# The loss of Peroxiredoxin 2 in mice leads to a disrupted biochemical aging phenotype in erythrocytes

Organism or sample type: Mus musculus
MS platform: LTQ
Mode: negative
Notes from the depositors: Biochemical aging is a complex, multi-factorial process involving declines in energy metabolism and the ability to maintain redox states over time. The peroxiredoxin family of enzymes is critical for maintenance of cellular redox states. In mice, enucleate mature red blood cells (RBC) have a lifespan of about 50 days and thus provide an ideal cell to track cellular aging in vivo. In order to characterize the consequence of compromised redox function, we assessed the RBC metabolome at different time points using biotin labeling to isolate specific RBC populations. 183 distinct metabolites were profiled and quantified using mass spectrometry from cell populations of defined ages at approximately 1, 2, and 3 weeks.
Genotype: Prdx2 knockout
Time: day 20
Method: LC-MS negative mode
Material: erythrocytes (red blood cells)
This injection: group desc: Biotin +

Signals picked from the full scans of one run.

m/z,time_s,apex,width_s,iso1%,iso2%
576.4,307,1.4e3,5,-,-
375.1,308,6.9e3,4,-,-
360.4,308,3.1e3,4,-,-
861.4,308,2.7e3,3,-,-
887.4,308,2.7e3,7,-,-
380.5,308,2.4e3,6,-,-
872.5,308,1.7e3,4,-,-
991.4,308,1.5e3,2,-,-
399.1,308,6.2e3,5,-,-
845.5,308,5.2e3,3,-,-
460.7,308,3.0e3,2,-,-
782.4,308,1.7e3,3,-,-
735.2,308,1.5e3,4,-,-
363.6,309,9.3e3,3,-,-
394.4,309,5.8e3,5,-,-
390.3,309,5.0e3,3,-,-
333.5,309,4.6e3,13,-,-
436.7,309,4.4e3,2,-,-
110.2,309,3.5e3,5,-,-
204.2,309,3.0e3,14,-,-
477.8,309,2.4e3,2,-,-
468.9,309,1.8e3,2,-,-
546.3,309,1.6e3,4,-,-
836.5,309,1.6e3,6,-,-
493.3,309,1.5e3,3,-,-
570.0,309,1.5e3,3,-,-
370.6,309,1.1e4,3,-,-
292.2,309,8.3e3,5,-,-
389.3,309,8.0e3,2,-,-
330.4,309,8.0e3,3,-,-
764.3,309,3.0e3,2,-,-
778.3,309,2.7e3,3,-,-
216.2,309,2.6e3,10,-,-
712.3,309,2.1e3,2,-,-
386.6,309,3.7e3,4,-,-
501.1,309,2.6e3,4,-,-
835.3,309,1.7e3,3,-,-
802.5,309,1.5e3,9,-,-
763.5,309,1.4e3,3,-,-
325.2,310,1.4e4,2,-,-
